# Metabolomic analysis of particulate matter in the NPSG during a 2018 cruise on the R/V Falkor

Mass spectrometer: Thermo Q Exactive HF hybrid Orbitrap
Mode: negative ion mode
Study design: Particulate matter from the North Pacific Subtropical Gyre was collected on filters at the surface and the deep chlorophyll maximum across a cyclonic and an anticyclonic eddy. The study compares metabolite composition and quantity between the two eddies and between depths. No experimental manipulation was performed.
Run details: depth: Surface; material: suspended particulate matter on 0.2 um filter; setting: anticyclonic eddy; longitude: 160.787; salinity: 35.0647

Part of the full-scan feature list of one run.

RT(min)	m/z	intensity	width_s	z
5.07	123.044	9.1e4	5	-
5.09	134.960	1.7e5	25	-
5.09	311.169	1.4e5	37	-
5.09	121.065	1.2e5	8	-
5.10	307.140	2.3e5	32	-
5.10	60.974	2.0e5	16	-
5.10	261.135	1.4e5	5	-
5.12	80.964	5.3e5	30	-
5.12	247.119	2.0e5	137	-
5.12	130.086	1.8e5	25	-
5.12	345.156	1.4e5	29	-
5.12	235.082	1.0e5	15	-
5.13	124.998	1.5e5	22	-
5.13	167.071	1.1e5	41	-
5.15	393.213	1.2e5	15	-
5.15	115.003	1.2e5	7	-
5.16	261.098	1.4e5	14	-
5.16	77.968	9.2e4	5	-
5.18	82.029	5.2e5	4	-
5.18	82.040	5.0e5	6	-
5.18	65.997	4.8e5	7	-
5.18	148.051	3.7e5	6	-
5.18	136.051	3.3e5	12	-
5.18	123.055	3.3e5	5	-
5.18	150.066	3.2e5	8	-
5.18	131.035	3.1e5	12	-
5.18	130.040	2.8e5	12	-
5.18	110.035	2.7e5	17	-
5.18	111.055	2.6e5	5	-
5.18	118.040	2.5e5	24	-
5.18	114.019	2.5e5	15	-
5.18	107.024	2.4e5	14	-
5.18	162.066	1.5e5	24	-
5.18	147.066	1.5e5	6	-
5.18	100.039	1.4e5	35	-
5.19	125.060	1.6e5	15	-
5.19	471.944	1.3e5	11	-
5.19	449.239	8.7e4	11	-
5.21	60.869	4.9e5	7	-
5.21	61.027	2.6e5	16	-
5.21	60.977	1.4e5	11	-
5.24	225.113	8.8e4	7	-
5.24	172.976	8.0e4	5	-
5.25	278.133	1.8e5	83	-
5.25	95.024	1.6e5	8	-
5.25	93.008	1.6e5	11	-
5.25	325.185	1.4e5	14	-
5.25	184.968	1.0e5	10	-
5.27	191.092	1.4e5	52	-
5.27	215.129	1.1e5	7	-
5.27	142.962	8.9e4	16	-
5.28	249.098	1.4e5	15	-
5.28	115.003	8.3e4	8	-
5.30	122.035	1.1e5	13	-
5.31	61.017	5.6e5	6	-
5.31	155.070	2.3e5	79	-
5.31	63.999	1.5e5	6	-
5.31	349.187	1.3e5	19	-
5.33	294.904	1.7e5	12	-
5.34	145.086	1.2e5	9	-
5.34	290.133	1.2e5	5	-
5.34	102.055	8.6e4	9	-
5.34	189.113	7.8e4	10	-
5.36	114.935	6.3e5	25	-
5.36	227.329	1.9e5	46	-
5.36	117.018	1.0e5	7	-
5.36	137.060	9.2e4	7	-
5.37	87.008	6.4e5	115	-
5.37	168.004	2.1e5	119	-
5.39	60.974	1.7e5	17	-
5.39	72.008	1.2e5	13	-
5.40	239.140	1.8e5	37	-
5.40	121.065	1.1e5	35	-
5.40	115.033	9.6e4	11	-
5.42	285.135	1.9e5	19	-
5.43	119.034	1.7e5	45	-
5.45	125.035	8.9e4	5	-
5.46	82.040	4.2e5	12	-
5.46	68.013	3.8e5	8	-
5.46	92.024	3.2e5	6	-
5.46	65.997	2.7e5	18	-
5.46	111.019	1.5e5	29	-
5.46	96.008	1.4e5	10	-
5.46	393.213	1.3e5	19	-
5.46	137.035	1.2e5	12	-
5.46	97.039	8.3e4	6	-
5.48	200.173	1.7e5	17	-
5.48	185.118	1.5e5	42	-
5.48	260.122	1.0e5	11	-
5.51	257.140	2.0e5	62	-
5.51	61.009	1.9e5	23	-
5.51	153.091	7.9e4	4	-
5.53	137.940	1.7e5	55	-
5.53	124.998	1.2e5	24	-
5.54	226.054	9.2e4	9	-
5.56	205.159	1.3e5	34	-
5.56	130.086	1.0e5	21	-
5.57	116.933	3.5e5	60	-
5.59	60.869	4.7e5	7	-
5.59	120.056	4.1e5	6	-
5.59	134.035	3.6e5	15	-
5.59	65.013	3.6e5	6	-
5.59	163.062	1.8e5	13	-
5.59	363.166	1.7e5	43	-
5.59	122.035	1.7e5	9	-
5.59	124.051	1.6e5	26	-
5.59	186.078	1.3e5	17	-
5.59	60.976	1.2e5	10	-
5.59	100.039	1.2e5	14	-
5.59	318.165	1.0e5	6	-
5.59	125.034	9.7e4	8	-
5.59	74.024	8.1e4	7	-
5.60	132.056	6.5e5	8	-
5.60	271.119	2.5e5	88	-
5.60	391.198	2.3e5	40	-
5.60	131.035	2.0e5	6	-
5.60	117.018	8.9e4	11	-
5.62	319.140	1.6e5	40	-
5.62	373.187	1.4e5	72	-
5.63	333.156	4.0e5	261	-
5.63	61.017	3.8e5	16	-
5.63	93.008	1.2e5	9	-
5.65	219.087	5.2e5	135	-
5.65	347.171	2.8e5	51	-
5.65	131.083	1.8e5	26	-
5.65	305.124	1.8e5	51	-
5.65	199.061	1.3e5	13	-
5.65	389.218	1.1e5	12	-
5.65	433.244	1.1e5	15	-
5.65	102.055	1.0e5	11	-
5.65	365.182	1.0e5	15	-
5.65	229.072	7.8e4	5	-
5.66	60.869	6.8e5	9	-
5.66	127.039	3.8e5	150	-
5.66	61.009	1.8e5	33	-
5.66	60.974	1.8e5	30	-
5.66	166.050	1.2e5	16	-
5.66	315.182	8.1e4	10	-
5.67	215.092	6.3e5	303	-
5.67	114.935	6.1e5	35	-
5.67	317.161	4.2e5	92	-
5.67	151.039	8.8e4	9	-
5.69	375.203	2.1e5	71	-
5.69	357.192	1.2e5	10	-
5.69	346.872	1.1e5	14	-
5.71	231.087	4.4e5	122	-
5.71	235.119	3.4e5	85	-
5.71	275.114	3.3e5	50	-
5.71	301.129	1.6e5	41	-
5.71	345.156	1.5e5	66	-
5.71	325.185	1.2e5	8	-
5.71	143.034	8.6e4	6	-
5.72	291.145	3.3e5	112	-
5.72	243.160	9.6e4	9	-
5.72	77.968	9.4e4	8	-
5.72	153.091	8.7e4	5	-
5.74	121.051	2.9e5	6	-
5.74	245.139	1.6e5	112	-
5.74	96.008	1.3e5	19	-
5.74	216.096	7.9e4	6	-
5.75	227.092	1.8e5	274	-
5.75	247.082	1.2e5	32	-
5.75	167.071	9.2e4	16	-
5.77	95.024	1.5e5	13	-
5.78	116.071	1.8e5	19	-
5.78	293.161	1.5e5	21	-
5.78	562.874	1.3e5	29	-
5.78	260.122	1.1e5	26	-
5.78	225.113	1.0e5	19	-
5.80	178.071	2.3e5	14	-
5.80	103.039	1.7e5	81	-
5.80	283.119	1.5e5	27	-
5.80	261.135	1.4e5	71	-
5.80	169.086	1.3e5	60	-
5.80	213.113	1.1e5	6	-
5.81	359.208	1.4e5	15	-
5.81	393.214	1.0e5	8	-
5.83	99.044	3.7e5	193	-
5.83	162.041	1.4e5	20	-
5.88	61.027	2.7e5	47	-
5.88	151.062	2.0e5	25	-
5.88	217.071	1.8e5	86	-
5.88	112.984	1.2e5	24	-
5.88	259.082	1.2e5	16	-
5.88	117.018	1.1e5	8	-
5.89	186.078	2.2e5	16	-
5.89	111.055	2.1e5	23	-
5.91	215.165	1.3e5	87	-
5.91	299.114	1.1e5	19	-
5.91	122.060	1.0e5	5	-
5.92	96.969	1.5e5	55	-
5.92	311.169	1.2e5	11	-
5.92	185.118	1.2e5	20	-
5.92	100.039	8.9e4	7	-
5.94	61.002	4.6e5	10	-
5.94	60.957	2.3e5	12	-
5.95	229.144	2.2e5	32	-
5.95	277.166	1.8e5	70	-
5.97	61.009	1.9e5	46	-
5.97	60.974	1.6e5	28	-
